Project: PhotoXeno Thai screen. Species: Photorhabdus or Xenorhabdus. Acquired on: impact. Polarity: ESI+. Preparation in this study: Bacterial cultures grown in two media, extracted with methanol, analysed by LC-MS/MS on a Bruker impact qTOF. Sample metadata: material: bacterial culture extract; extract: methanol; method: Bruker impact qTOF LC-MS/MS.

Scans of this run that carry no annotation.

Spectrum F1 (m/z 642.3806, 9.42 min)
# Peak m/z	I(rel) (%)
497.3344	19.9
384.2491	32.5
361.1061	15.9
356.2532	15.8
221.1379	18.6
199.1248	13.5
177.1120	52.4
168.1068	15.5
155.0987	29.0
146.0932	38.6
133.0854	100.0
124.0798	61.9
117.0903	36.8
102.0665	60.2

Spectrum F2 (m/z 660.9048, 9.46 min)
# Peak m/z	I(rel) (%)
657.8615	14.3
657.3598	12.4
561.8518	12.7
561.3503	21.1
470.3047	12.7
469.3015	55.6
357.2214	16.6
356.2180	100.0
329.1820	12.5
328.2230	39.5
257.1499	12.0
239.1389	24.7
200.1282	19.3
129.1016	23.7

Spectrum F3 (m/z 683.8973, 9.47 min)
# Peak m/z	I(rel) (%)
683.8970	54.6
679.8841	18.7
577.3360	23.4
497.3331	56.5
483.3177	19.4
385.2522	21.1
384.2490	100.0
370.2337	32.7
356.2542	42.4
271.1653	22.9
253.1548	45.2
214.1438	21.4
143.1174	33.6
133.0855	17.0

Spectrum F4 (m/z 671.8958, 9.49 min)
# Peak m/z	I(rel) (%)
671.9004	47.8
469.3018	23.3
356.2182	45.4
339.1227	64.2
328.2233	22.4
293.0808	47.1
265.0862	45.4
177.1121	48.5
155.0987	19.7
146.0932	37.2
133.0853	100.0
124.0800	47.3
117.0902	22.1
102.0665	41.4

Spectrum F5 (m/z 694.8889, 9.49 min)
# Peak m/z	I(rel) (%)
694.8943	55.3
588.3277	20.5
497.3331	22.7
384.2490	47.4
361.1046	100.0
356.2541	18.5
253.1547	23.1
214.1440	19.2
177.1125	30.2
146.0931	16.7
133.0854	57.6
124.0799	27.1
117.0905	18.0
102.0664	27.5

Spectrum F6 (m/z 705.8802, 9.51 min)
# Peak m/z	I(rel) (%)
705.8852	100.0
703.8802	40.8
703.3787	70.8
702.8775	90.7
221.1387	12.0
177.1123	29.7
157.1221	11.3
155.0979	12.6
146.0933	17.1
133.0854	52.0
124.0799	30.1
117.0902	15.0
102.0664	21.3
99.0792	11.7

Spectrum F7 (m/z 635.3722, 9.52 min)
# Peak m/z	I(rel) (%)
497.3333	41.2
385.2513	23.1
384.2493	100.0
356.2541	36.7
253.1547	22.1
232.1295	21.7
214.1437	27.0
186.1491	22.6
177.1122	33.8
146.0933	29.3
143.1173	27.0
133.0852	62.8
124.0800	35.0
102.0662	32.1

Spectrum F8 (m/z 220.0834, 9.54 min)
# Peak m/z	I(rel) (%)
220.0872	2.2
193.0960	4.4
192.0916	32.6
191.0854	100.0
190.0771	13.0
189.0698	14.7
165.0700	10.0
115.0534	2.2

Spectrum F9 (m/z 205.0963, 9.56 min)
# Peak m/z	I(rel) (%)
205.1002	58.3
203.0849	100.0
202.0776	91.9
191.0809	6.7
190.0771	43.3
189.0700	34.9
178.0777	19.9
165.0702	13.8
155.0600	47.5
142.0407	7.3
128.0610	22.0
127.0535	33.0
115.0532	5.7
114.0455	5.5

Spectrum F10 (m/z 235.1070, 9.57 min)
# Peak m/z	I(rel) (%)
231.0805	6.0
221.0915	12.7
220.0882	75.6
219.0802	24.3
205.0993	6.0
204.0918	21.3
203.0844	55.8
202.0776	100.0
192.0923	33.4
191.0855	63.3
190.0770	8.6
189.0706	4.9
165.0705	7.9
115.0535	10.4

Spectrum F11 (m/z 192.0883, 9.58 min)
# Peak m/z	I(rel) (%)
192.0917	100.0
190.0767	53.9
189.0698	99.0
188.0617	2.7
178.0772	3.0
176.0622	3.2
166.0729	6.4
165.0699	46.1
164.0627	2.8
152.0613	4.7
115.0531	7.1

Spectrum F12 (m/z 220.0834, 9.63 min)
# Peak m/z	I(rel) (%)
193.0962	4.7
192.0914	34.8
191.0853	100.0
190.0774	12.3
189.0699	12.6
165.0699	8.4
115.0530	2.7

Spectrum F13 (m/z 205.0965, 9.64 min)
# Peak m/z	I(rel) (%)
203.0857	100.0
202.0777	89.4
191.0822	8.9
190.0775	52.8
189.0706	35.5
178.0777	27.5
165.0707	15.9
155.0602	51.2
145.0634	7.3
142.0409	10.0
128.0611	22.5
127.0535	39.6
115.0545	12.3
114.0460	9.2

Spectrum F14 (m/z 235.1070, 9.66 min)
# Peak m/z	I(rel) (%)
235.1109	13.1
231.0807	7.9
221.0909	14.9
220.0876	85.4
219.0809	20.0
205.1007	12.6
204.0911	30.6
203.0849	86.8
202.0772	100.0
192.0935	54.3
191.0862	88.9
190.0758	9.3
155.0587	11.1
115.0528	20.6

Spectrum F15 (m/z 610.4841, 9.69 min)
# Peak m/z	I(rel) (%)
243.1817	9.7
221.1392	8.5
177.1123	33.7
166.0899	17.0
155.0986	14.9
146.0933	35.6
144.0762	20.5
133.0854	100.0
129.1021	25.9
124.0800	59.5
117.0906	27.9
115.0752	8.7
102.0665	74.9
99.0793	10.9

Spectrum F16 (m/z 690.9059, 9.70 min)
# Peak m/z	I(rel) (%)
686.8924	18.4
497.3336	43.0
384.2490	76.4
356.2541	26.9
253.1549	17.9
177.1125	56.8
166.0900	18.0
155.0989	19.6
146.0932	35.0
143.1174	18.6
133.0853	100.0
124.0799	55.1
117.0902	23.7
102.0665	57.7

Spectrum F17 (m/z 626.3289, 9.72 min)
# Peak m/z	I(rel) (%)
626.3335	100.0
188.1023	4.6
177.1121	15.2
168.1071	4.3
166.0905	8.0
155.0981	7.4
146.0933	14.2
144.0763	9.6
133.0853	40.2
131.0694	4.4
124.0798	24.1
117.0900	10.0
102.0663	36.8
99.0794	4.6

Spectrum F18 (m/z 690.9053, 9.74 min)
# Peak m/z	I(rel) (%)
686.8911	18.9
497.3326	26.7
384.2491	48.2
356.2535	19.5
221.1383	18.5
177.1122	54.1
168.1066	18.7
166.0902	18.2
146.0931	36.7
133.0851	100.0
124.0798	49.4
117.0902	26.5
102.0664	46.8
99.0795	20.0

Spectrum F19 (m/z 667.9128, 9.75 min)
# Peak m/z	I(rel) (%)
483.3168	33.8
370.2338	61.6
342.2387	23.3
221.1382	18.9
177.1123	59.3
166.0899	18.7
155.0984	18.9
146.0934	29.3
144.0767	20.3
133.0853	100.0
124.0797	51.0
117.0901	31.2
102.0665	50.8
99.0793	20.1

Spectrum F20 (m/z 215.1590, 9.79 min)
# Peak m/z	I(rel) (%)
203.0836	7.8
192.0932	38.5
191.0860	100.0
190.0757	16.3
189.0708	15.9
165.0707	15.6
154.0732	7.4
142.0428	5.2
128.0658	5.3
116.9948	6.4
114.0476	4.9
106.9927	6.1
102.9959	5.9
98.0597	10.3

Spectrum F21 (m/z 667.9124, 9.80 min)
# Peak m/z	I(rel) (%)
667.9188	12.5
561.3506	14.5
484.3206	15.6
483.3170	62.7
371.2363	19.9
370.2335	100.0
342.2386	40.3
253.1548	17.7
177.1119	16.7
143.1172	12.6
133.0854	29.2
129.1017	17.7
124.0797	16.9
102.0664	15.7

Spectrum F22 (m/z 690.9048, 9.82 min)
# Peak m/z	I(rel) (%)
690.9052	39.3
687.3936	49.1
686.8911	70.8
497.3336	37.8
398.2649	41.1
384.2495	79.6
285.1810	42.0
267.1702	73.1
177.1121	57.6
146.0932	43.4
133.0854	100.0
124.0801	55.2
117.0901	34.6
102.0664	47.4

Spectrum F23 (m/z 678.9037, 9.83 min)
# Peak m/z	I(rel) (%)
678.9080	46.3
483.3171	19.7
370.2338	42.2
221.1391	20.3
177.1125	44.7
168.1069	21.6
166.0902	14.4
155.0984	21.8
146.0933	33.0
144.0761	15.4
133.0854	100.0
124.0798	52.5
117.0903	28.6
102.0664	49.8

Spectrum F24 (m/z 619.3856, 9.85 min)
# Peak m/z	I(rel) (%)
483.3180	54.3
371.2356	20.5
370.2340	90.8
342.2387	39.8
232.1289	23.4
221.1380	21.3
214.1433	20.3
177.1122	48.9
155.0985	27.8
146.0935	34.8
133.0853	100.0
124.0797	64.7
117.0905	28.1
102.0662	56.2

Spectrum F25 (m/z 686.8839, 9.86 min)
# Peak m/z	I(rel) (%)
686.8920	56.2
497.3330	29.1
398.2651	38.7
384.2489	62.1
356.2545	23.6
285.1807	31.6
267.1702	62.4
177.1121	61.3
155.0981	24.2
146.0929	41.3
133.0854	100.0
124.0798	67.6
117.0902	37.9
102.0664	66.9

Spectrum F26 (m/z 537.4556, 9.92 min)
# Peak m/z	I(rel) (%)
366.3361	5.4
284.2933	2.2
281.2284	17.6
280.2250	100.0
260.1969	2.5
258.2428	3.3
240.2344	5.5
198.2210	5.7
147.1123	22.4
133.0854	4.1
130.0856	11.2
129.1023	5.6
124.0804	3.6
102.0665	3.2

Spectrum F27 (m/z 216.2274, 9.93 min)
# Peak m/z	I(rel) (%)
203.0855	3.7
202.0734	4.7
196.0189	3.9
192.0931	50.6
191.0862	100.0
190.0774	13.4
189.0702	13.0
176.0602	4.9
165.0704	9.6
142.0371	5.4
136.9403	4.3
111.0420	3.7
110.0343	4.2
97.9919	3.8

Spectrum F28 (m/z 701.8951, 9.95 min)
# Peak m/z	I(rel) (%)
701.8973	12.4
285.1813	12.1
267.1705	26.9
177.1124	36.0
168.1067	11.6
166.0903	13.7
155.0989	15.6
146.0936	34.7
144.0760	22.8
133.0855	100.0
124.0799	60.9
117.0902	22.9
102.0663	60.1
99.0793	14.9

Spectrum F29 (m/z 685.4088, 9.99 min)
# Peak m/z	I(rel) (%)
483.3180	31.2
370.2332	61.2
342.2393	21.8
271.1652	31.8
253.1546	52.8
177.1124	55.0
166.0898	20.4
155.0984	22.1
146.0932	42.0
144.0761	21.7
133.0855	100.0
124.0800	51.3
117.0900	30.2
102.0666	57.1

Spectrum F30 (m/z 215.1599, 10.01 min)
# Peak m/z	I(rel) (%)
200.0181	7.5
192.0917	32.1
191.1049	17.4
191.0860	100.0
170.0769	8.1
165.0702	17.4
157.1664	7.9
155.0695	9.2
154.0738	13.4
143.0727	8.3
138.0266	7.9
125.0699	10.1
113.0377	6.8
98.0586	20.0

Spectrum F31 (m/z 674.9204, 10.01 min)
# Peak m/z	I(rel) (%)
370.2338	21.7
221.1383	20.1
199.1251	15.3
188.1032	15.6
177.1122	62.3
168.1069	17.9
166.0897	19.6
155.0987	22.9
146.0932	39.4
144.0765	22.1
133.0853	100.0
124.0799	53.3
117.0904	32.3
102.0664	49.0

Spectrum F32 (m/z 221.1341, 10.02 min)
# Peak m/z	I(rel) (%)
193.0954	11.6
192.0934	27.2
191.0846	100.0
190.0785	10.7
189.0695	8.4
165.0707	9.3
142.0374	4.3
135.0493	4.3
119.0871	3.7
118.9203	3.7
115.0536	8.2
102.9506	7.1
97.9432	4.4
95.0849	4.6

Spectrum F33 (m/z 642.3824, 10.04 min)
# Peak m/z	I(rel) (%)
398.2649	9.6
221.1380	16.9
199.1245	10.2
190.1197	10.3
177.1124	49.7
168.1067	18.1
166.0903	13.7
155.0986	20.0
146.0933	37.4
144.0764	16.2
133.0853	100.0
124.0799	53.4
117.0900	28.0
102.0664	52.1

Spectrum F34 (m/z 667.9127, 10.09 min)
# Peak m/z	I(rel) (%)
568.3586	20.9
483.3169	52.9
371.2370	20.1
370.2337	100.0
342.2382	33.6
271.1653	41.8
253.1546	69.0
177.1122	23.2
146.0931	14.7
143.1176	12.7
133.0853	40.1
124.0798	22.7
117.0900	13.6
102.0663	21.3

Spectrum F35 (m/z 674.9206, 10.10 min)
# Peak m/z	I(rel) (%)
568.3586	29.0
497.3335	55.9
483.3170	30.4
384.2492	100.0
370.2343	52.1
356.2543	42.1
253.1546	42.6
214.1438	32.6
177.1122	51.4
146.0932	30.3
143.1176	34.9
133.0854	93.3
124.0799	52.3
102.0663	46.5

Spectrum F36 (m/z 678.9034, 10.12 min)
# Peak m/z	I(rel) (%)
568.3581	22.4
497.3333	44.4
384.2491	79.4
370.2337	44.5
356.2538	33.7
253.1549	34.6
214.1440	20.7
177.1122	47.0
146.0933	39.1
143.1174	31.1
133.0854	100.0
124.0798	48.4
117.0904	24.3
102.0663	46.9

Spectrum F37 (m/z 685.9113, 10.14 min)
# Peak m/z	I(rel) (%)
384.2492	20.6
253.1544	17.8
188.1032	13.1
177.1122	42.8
168.1070	15.1
166.0906	20.0
155.0984	14.5
146.0933	32.1
144.0761	23.2
143.1181	13.2
133.0855	100.0
124.0801	67.3
117.0906	24.9
102.0666	71.2

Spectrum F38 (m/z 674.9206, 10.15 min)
# Peak m/z	I(rel) (%)
568.3581	26.0
497.3329	44.9
384.2492	68.1
370.2339	32.7
356.2544	32.2
253.1546	25.1
177.1125	61.1
155.0987	25.5
146.0934	39.2
143.1171	27.5
133.0855	100.0
124.0800	57.6
117.0901	26.8
102.0664	55.9

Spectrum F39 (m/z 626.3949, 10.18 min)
# Peak m/z	I(rel) (%)
624.3521	40.9
384.2494	18.2
356.2545	10.9
221.1381	16.3
199.1248	13.7
177.1123	54.3
168.1069	16.3
155.0992	27.1
146.0933	38.6
144.0764	14.0
133.0854	100.0
124.0799	59.4
117.0902	25.1
102.0666	52.4

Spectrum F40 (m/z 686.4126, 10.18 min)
# Peak m/z	I(rel) (%)
221.1391	10.3
177.1123	38.8
168.1074	11.3
166.0902	8.6
155.0983	14.0
146.0934	29.4
144.0763	12.7
134.0887	7.0
133.0853	100.0
131.0695	8.3
124.0801	56.4
117.0903	19.9
115.0746	7.8
102.0665	67.9

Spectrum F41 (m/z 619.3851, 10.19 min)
# Peak m/z	I(rel) (%)
261.1602	8.5
253.1549	16.6
221.1389	8.9
177.1120	38.1
168.1073	9.3
166.0907	9.4
155.0995	12.7
146.0931	25.5
144.0758	9.6
133.0855	100.0
124.0800	63.8
120.0795	10.9
117.0905	15.1
102.0663	76.5

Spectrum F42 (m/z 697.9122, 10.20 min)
# Peak m/z	I(rel) (%)
267.1709	8.6
188.1030	10.8
177.1123	37.5
168.1066	11.2
166.0897	11.2
155.0989	17.3
146.0933	26.9
144.0759	13.1
133.0854	100.0
124.0797	61.1
117.0899	21.8
115.0745	8.0
102.0663	63.5
99.0794	10.5

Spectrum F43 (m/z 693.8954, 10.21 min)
# Peak m/z	I(rel) (%)
693.9013	9.3
221.1382	13.0
177.1121	40.9
168.1078	10.5
166.0897	13.1
155.0984	14.9
146.0932	35.7
144.0770	19.6
133.0855	100.0
124.0799	67.1
117.0904	23.8
115.0748	12.9
102.0665	66.5
99.0795	11.3

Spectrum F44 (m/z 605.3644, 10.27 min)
# Peak m/z	I(rel) (%)
221.1395	8.7
188.1028	9.3
177.1121	41.7
168.1076	12.0
166.0904	10.7
155.0988	13.9
146.0933	20.8
144.0766	15.2
133.0856	100.0
124.0797	57.5
117.0897	25.8
115.0743	9.2
102.0666	71.1
99.0797	9.6

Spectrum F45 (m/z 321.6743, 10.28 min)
# Peak m/z	I(rel) (%)
303.2314	22.2
239.1502	19.8
197.1083	22.8
155.0577	16.8
140.0928	22.8
139.0867	100.0
130.0869	16.8
129.1008	22.8
112.0066	65.3
110.0612	27.0
109.0993	19.8
105.0696	27.0
99.0962	16.8
95.0846	21.6

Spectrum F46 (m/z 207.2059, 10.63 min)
# Peak m/z	I(rel) (%)
205.1026	27.3
204.0926	38.1
202.0764	20.6
190.0757	25.1
166.1208	14.4
154.0718	28.7
153.0651	22.4
138.1261	44.8
137.9273	17.0
126.9678	29.6
115.0484	14.8
114.0892	22.9
98.0591	100.0
95.0833	14.4

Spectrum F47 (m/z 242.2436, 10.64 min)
# Peak m/z	I(rel) (%)
231.0981	38.8
155.9360	31.8
154.0730	74.1
140.0382	67.0
131.0489	44.7
125.0738	41.2
120.0793	100.0
113.9647	42.4
106.0718	32.9
105.0693	54.1
102.0917	34.1
99.0623	50.6
98.0687	38.8
95.0835	50.6

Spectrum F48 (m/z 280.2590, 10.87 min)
# Peak m/z	I(rel) (%)
235.1115	6.9
221.0924	15.4
220.0887	100.0
219.0800	8.6
205.0992	10.1
204.0918	16.0
203.0852	32.8
202.0777	20.2
193.0972	21.0
192.0927	94.3
191.0853	58.7
149.0223	11.0
109.1015	7.8
95.0846	12.6

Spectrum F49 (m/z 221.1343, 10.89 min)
# Peak m/z	I(rel) (%)
205.1002	12.7
204.0905	12.0
194.0976	10.7
193.0985	12.7
192.0912	31.6
191.0875	100.0
190.0771	12.0
189.0690	30.6
181.1799	12.7
156.9799	11.3
138.9682	9.6
128.0616	11.3
103.9784	11.0
101.9486	14.4

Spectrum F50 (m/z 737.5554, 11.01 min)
# Peak m/z	I(rel) (%)
298.2732	9.5
221.1386	11.7
177.1120	43.1
168.1070	11.0
166.0900	13.4
155.0988	16.3
146.0934	29.4
144.0767	16.4
133.0853	100.0
124.0800	48.9
117.0904	23.2
115.0746	10.6
102.0666	57.8
99.0794	10.0

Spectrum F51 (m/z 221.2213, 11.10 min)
# Peak m/z	I(rel) (%)
219.0796	16.7
203.0883	13.2
192.0892	39.9
191.0854	100.0
189.0710	19.3
165.0646	15.8
158.9514	14.5
124.0314	12.7
118.9604	11.8
112.0070	10.5
102.9143	11.4
101.0278	11.0
98.0257	15.4
95.0814	11.0

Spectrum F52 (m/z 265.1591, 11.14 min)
# Peak m/z	I(rel) (%)
227.2565	14.1
226.2527	100.0
97.1005	19.2

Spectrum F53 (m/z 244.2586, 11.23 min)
# Peak m/z	I(rel) (%)
227.2567	19.6
226.2527	60.1
191.0862	35.0
137.9915	14.1
134.0173	15.3
125.0698	15.3
123.1146	17.2
121.0803	16.0
120.0795	100.0
115.0527	25.1
105.9176	14.1
103.0534	19.6
98.0590	23.3
97.9894	20.3

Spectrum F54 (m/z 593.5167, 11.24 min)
# Peak m/z	I(rel) (%)
309.2587	16.5
308.2559	100.0
221.1381	8.2
177.1120	38.1
168.1068	12.2
155.0987	16.2
146.0933	32.7
134.0880	8.2
133.0855	96.3
124.0798	65.9
117.0903	23.6
108.0850	11.1
102.0665	80.3
99.0796	8.6

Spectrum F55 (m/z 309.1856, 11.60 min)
# Peak m/z	I(rel) (%)
295.2812	2.2
294.2772	11.1
270.2798	3.3
253.2724	13.7
252.2684	100.0
212.2018	2.2
137.1327	2.9
123.1160	6.5
111.1163	2.7
109.1003	24.0
98.0955	2.2
97.1002	10.5
96.0872	2.8
95.0844	45.9

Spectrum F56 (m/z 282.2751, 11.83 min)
# Peak m/z	I(rel) (%)
241.2733	7.3
240.2686	28.9
235.1135	7.8
226.2540	9.0
221.0916	20.7
220.0881	100.0
219.0806	9.1
205.0987	9.2
204.0895	8.9
203.0852	31.6
202.0773	33.7
193.0982	15.0
192.0931	93.9
191.0855	60.5
